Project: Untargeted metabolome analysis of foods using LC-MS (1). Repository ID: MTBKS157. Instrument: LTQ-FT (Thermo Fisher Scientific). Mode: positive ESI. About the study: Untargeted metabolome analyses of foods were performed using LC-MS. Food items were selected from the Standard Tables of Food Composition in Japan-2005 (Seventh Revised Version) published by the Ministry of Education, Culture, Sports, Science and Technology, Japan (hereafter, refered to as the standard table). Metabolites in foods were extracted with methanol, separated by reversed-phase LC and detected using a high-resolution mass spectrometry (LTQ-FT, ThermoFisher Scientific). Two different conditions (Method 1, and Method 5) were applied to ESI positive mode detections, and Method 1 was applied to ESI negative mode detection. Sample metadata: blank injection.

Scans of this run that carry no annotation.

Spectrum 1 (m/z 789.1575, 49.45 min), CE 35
<566.1075, 100>
<635.4111, 35>
<762.9930, 21>

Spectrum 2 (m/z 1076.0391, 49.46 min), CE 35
<1041.7157, 100>
<725.5823, 47>
<966.2941, 33>
<988.3386, 19>
<796.7317, 17>
<899.7690, 14>
<1030.6143, 8>
<1029.6497, 8>

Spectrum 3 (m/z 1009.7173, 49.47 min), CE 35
<999.7316, 100>
<843.0575, 81>
<795.2257, 67>
<633.1185, 37>
<766.6799, 19>
<414.3048, 17>
<840.4553, 17>

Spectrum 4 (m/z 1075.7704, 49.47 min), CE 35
<1061.3352, 100>
<1057.5566, 57>
<1040.4244, 44>
<624.5557, 27>
<1001.6946, 13>
<515.5560, 13>

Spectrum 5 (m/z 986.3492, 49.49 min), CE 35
<968.3049, 100>
<725.7996, 75>
<957.1467, 46>
<969.0664, 43>
<773.9275, 31>
<969.7197, 28>
<731.6151, 28>
<899.5281, 27>
<633.5913, 21>
<653.3729, 21>
<728.0344, 18>
<655.7416, 15>
<965.7173, 14>
<377.1689, 10>

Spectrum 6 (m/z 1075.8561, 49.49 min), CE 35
<1054.8101, 100>
<1047.3181, 22>
<1059.2432, 17>
<1074.3013, 15>
<1057.2339, 8>
<1021.1779, 6>

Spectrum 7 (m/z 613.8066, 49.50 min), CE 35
<594.8753, 100>
<567.0092, 28>
<473.3887, 27>
<538.7686, 26>
<543.6252, 24>
<469.3381, 21>
<185.0559, 17>
<517.0646, 17>
<577.1742, 15>
<411.4280, 12>
<455.2253, 11>
<499.9326, 8>
<396.9342, 7>
<382.9144, 6>
<596.0449, 6>

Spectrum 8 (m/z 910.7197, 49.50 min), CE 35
<887.5941, 100>
<891.9194, 44>
<746.2574, 36>
<521.4518, 30>
<880.1740, 28>
<794.4163, 27>
<489.4593, 21>
<834.7747, 18>
<562.1384, 17>
<810.4310, 10>
<704.4781, 9>
<898.4619, 7>
<563.6070, 6>
<866.0204, 5>
<577.4193, 5>
<425.4628, 5>
<878.4509, 5>
<715.8587, 4>
<792.0977, 4>

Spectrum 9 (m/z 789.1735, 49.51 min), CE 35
<715.3015, 100>
<744.7031, 96>
<726.2184, 81>
<770.1992, 46>
<326.3062, 37>

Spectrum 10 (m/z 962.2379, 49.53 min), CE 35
<904.6068, 100>
<825.5386, 87>
<939.4521, 84>
<374.0851, 76>
<780.9197, 46>

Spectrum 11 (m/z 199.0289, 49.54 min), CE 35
<157.8655, 100>
<181.1809, 23>
<82.9569, 14>
<111.0634, 9>
<97.0522, 9>
<69.0121, 8>
<120.9752, 7>
<107.0594, 7>
<139.0562, 7>
<95.0322, 6>
<93.0124, 6>
<171.1075, 6>
<128.0515, 5>
<125.0005, 5>
<163.0414, 4>
<141.8795, 3>

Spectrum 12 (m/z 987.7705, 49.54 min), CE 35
<864.0707, 100>
<972.4651, 50>
<954.8273, 48>
<576.3217, 28>
<970.6500, 28>
<894.6747, 20>
<632.0015, 19>
<892.6438, 18>
<977.9832, 18>
<932.8607, 18>
<945.7366, 15>
<952.5177, 11>
<970.0027, 9>
<857.8292, 9>
<958.2568, 6>
<831.4666, 5>
<845.3064, 5>

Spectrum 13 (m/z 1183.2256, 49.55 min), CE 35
<1082.6377, 100>
<1084.8419, 86>
<1150.3976, 67>
<638.5432, 49>
<1152.2428, 37>
<483.4778, 23>
<1133.5326, 15>
<641.1289, 10>
<923.0222, 7>

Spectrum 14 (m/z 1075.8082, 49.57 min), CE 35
<1073.9313, 100>
<1029.9647, 97>
<998.6345, 21>
<1005.6465, 15>
<897.7340, 11>
<781.6985, 9>
<962.1150, 7>
<1040.2162, 5>

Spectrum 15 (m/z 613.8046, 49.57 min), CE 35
<578.5039, 100>
<596.3273, 100>
<302.3572, 75>
<604.4989, 70>
<611.9984, 66>
<595.4348, 65>
<415.3090, 64>
<556.2669, 63>
<483.3469, 60>
<370.9579, 58>
<590.1953, 54>
<537.2914, 47>
<570.1257, 41>
<591.0599, 39>
<544.5807, 38>
<518.4496, 36>
<455.2397, 35>
<586.5649, 35>
<582.6320, 33>
<573.0928, 30>
<407.1882, 29>
<517.1829, 21>
<228.8886, 20>
<178.9812, 18>
<546.9543, 13>
<279.3171, 12>

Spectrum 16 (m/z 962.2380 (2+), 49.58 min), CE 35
<1901.2761, 100>
<1919.4110, 30>
<1860.4767, 14>
<1888.7360, 10>
<1833.3210, 8>
<1924.2474, 8>
<1899.2828, 8>
<1924.9601, 8>
<568.2332, 6>
<935.2512, 6>
<1852.9615, 5>
<1904.4352, 5>
<1892.9250, 5>
<1235.9236, 5>
<1910.8531, 4>
<1882.7423, 4>
<944.0573, 3>
<671.4525, 3>
<1798.1764, 3>
<1896.8729, 3>

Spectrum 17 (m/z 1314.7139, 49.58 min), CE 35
<1297.2037, 100>
<1229.1637, 98>
<645.5560, 61>
<821.1133, 49>
<1232.7880, 31>
<448.8787, 26>
<1230.0065, 10>

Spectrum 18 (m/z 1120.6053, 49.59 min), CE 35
<989.9541, 100>
<1068.5731, 30>
<790.2637, 18>
<990.6458, 16>
<1024.5002, 13>
<950.3481, 12>
<896.3883, 12>
<902.6133, 10>

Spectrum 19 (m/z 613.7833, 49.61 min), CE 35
<595.8538, 100>
<547.7988, 92>
<471.1793, 72>
<220.8508, 59>
<281.7371, 54>
<590.5245, 44>
<577.9156, 33>
<397.3460, 31>
<574.1994, 30>
<523.0317, 29>
<415.2593, 29>
<572.5723, 28>
<570.8570, 26>
<507.1920, 22>
<579.1913, 20>
<265.0642, 18>
<323.0089, 17>
<528.6107, 14>
<356.9196, 14>
<355.0926, 13>
<331.2313, 7>

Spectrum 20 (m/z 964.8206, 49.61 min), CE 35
<745.0244, 100>
<654.1984, 89>
<863.4847, 55>

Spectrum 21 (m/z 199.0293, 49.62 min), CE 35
<157.9606, 100>
<181.0648, 68>
<94.9863, 14>
<106.9576, 14>
<163.0826, 13>
<135.0323, 13>
<96.9481, 10>
<125.0581, 10>
<121.1110, 9>
<99.9317, 8>
<69.0018, 7>
<81.0397, 7>
<85.9537, 6>
<98.0474, 6>
<124.1236, 6>
<121.9718, 5>
<84.1165, 5>
<138.9159, 5>
<114.0186, 5>
<128.1488, 5>
<70.8862, 4>
<171.1645, 3>
<108.9568, 3>

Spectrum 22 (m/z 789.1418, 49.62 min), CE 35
<780.9898, 100>
<774.3015, 76>
<427.2244, 44>
<329.2292, 39>
<729.1487, 22>
<753.2051, 19>
<750.9580, 15>

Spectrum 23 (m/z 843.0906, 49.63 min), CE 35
<534.0548, 100>
<824.7398, 99>
<804.8641, 86>
<754.1220, 67>
<354.2446, 57>
<838.1834, 42>
<630.9188, 32>
<760.3546, 26>

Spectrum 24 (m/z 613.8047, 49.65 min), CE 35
<372.1870, 100>
<596.4657, 77>
<329.2748, 29>
<484.2392, 25>
<358.0491, 25>
<379.0175, 21>
<334.3258, 17>

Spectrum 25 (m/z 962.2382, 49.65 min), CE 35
<927.9992, 100>
<929.1736, 29>
<910.5124, 8>
<394.1180, 4>
<912.9826, 3>

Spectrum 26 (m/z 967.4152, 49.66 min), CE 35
<377.2220, 100>
<899.2271, 96>
<582.0926, 86>
<865.4042, 45>
<331.3987, 36>
<421.4426, 35>

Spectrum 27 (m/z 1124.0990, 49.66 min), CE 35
<992.1954, 100>

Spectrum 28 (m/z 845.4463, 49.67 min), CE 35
<827.5230, 100>
<731.5079, 82>
<835.8177, 65>
<782.2825, 26>
<837.7639, 16>
<317.9979, 8>

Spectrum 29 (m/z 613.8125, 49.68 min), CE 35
<577.1602, 100>
<597.4276, 88>
<451.1488, 72>
<309.3226, 70>
<490.8563, 70>
<329.1659, 57>
<553.5954, 38>
<595.6317, 27>
<415.2157, 17>

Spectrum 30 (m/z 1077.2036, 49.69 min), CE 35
<792.2487, 100>
<749.7206, 51>
<899.7649, 34>
<1037.3063, 33>
<1018.9233, 31>
<981.7526, 29>
<1044.6531, 16>
<1036.4762, 15>
<948.8745, 14>
<742.6252, 9>
<987.4651, 7>

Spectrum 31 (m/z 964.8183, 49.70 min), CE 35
<920.3947, 100>
<838.0162, 91>
<921.6627, 58>
<929.1902, 57>
<879.2211, 52>
<945.9822, 44>
<839.1711, 38>
<925.5522, 22>
<906.1410, 13>

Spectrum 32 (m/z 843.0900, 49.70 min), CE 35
<824.9572, 100>
<781.2015, 64>
<768.5300, 45>
<806.3119, 39>
<814.4749, 35>
<805.2217, 32>
<824.0811, 25>
<811.4654, 24>
<313.3383, 22>
<607.3629, 21>

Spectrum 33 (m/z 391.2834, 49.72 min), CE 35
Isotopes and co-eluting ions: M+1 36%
<148.8912, 100>
<280.0497, 37>
<167.0285, 33>
<260.8630, 25>
<374.3147, 23>
<150.0334, 21>
<261.8622, 18>
<343.1663, 14>
<375.0676, 12>
<225.2543, 12>
<357.2136, 11>
<185.1847, 10>
<175.0783, 9>
<333.0396, 9>
<320.2865, 8>
<191.1969, 8>
<147.0984, 7>
<351.1603, 7>
<372.0043, 7>
<259.8403, 6>
<369.8268, 6>
<206.9676, 5>
<210.7858, 5>
<325.1584, 5>
<347.2848, 4>
<151.1026, 4>
<362.2307, 3>

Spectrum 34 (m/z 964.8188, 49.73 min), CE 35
<901.9871, 100>
<849.1969, 67>
<398.7937, 55>
<949.2531, 16>

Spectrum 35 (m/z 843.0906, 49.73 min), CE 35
<825.1516, 100>
<802.5314, 44>

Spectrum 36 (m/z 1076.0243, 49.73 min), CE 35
<937.5991, 100>
<601.3021, 95>
<1011.2751, 59>
<1023.5786, 34>
<738.6991, 24>

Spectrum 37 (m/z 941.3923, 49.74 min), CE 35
<778.8624, 100>
<895.8232, 52>

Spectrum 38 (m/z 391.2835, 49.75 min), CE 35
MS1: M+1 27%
<149.0074, 100>
<280.0879, 92>
<278.9777, 53>
<166.9843, 41>
<301.1838, 40>
<180.9975, 34>
<374.7278, 33>
<263.3294, 31>
<375.3301, 18>
<331.8919, 17>
<328.9049, 13>
<284.9392, 12>
<155.0011, 11>
<183.0999, 11>
<356.8681, 10>
<187.0783, 9>
<168.1301, 9>
<360.3940, 9>
<156.9973, 8>
<273.9912, 8>
<186.1679, 7>
<261.8691, 7>
<260.7121, 7>
<150.9495, 6>
<264.2185, 5>

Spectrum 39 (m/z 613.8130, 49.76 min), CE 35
<566.9988, 100>
<595.3632, 92>
<391.3584, 71>
<596.5233, 63>
<570.0319, 49>
<585.4955, 39>
<355.3884, 35>
<501.4233, 35>
<571.0569, 29>
<553.1261, 25>
<415.3927, 20>

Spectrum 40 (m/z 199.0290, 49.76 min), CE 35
<157.8987, 100>
<181.1238, 31>
<82.9442, 23>
<121.0323, 12>
<110.9992, 9>
<96.9025, 8>
<80.9700, 8>
<93.0647, 7>
<69.0175, 5>
<107.0401, 5>
<127.9980, 4>
<179.1631, 4>
<162.9715, 4>
<95.0407, 3>
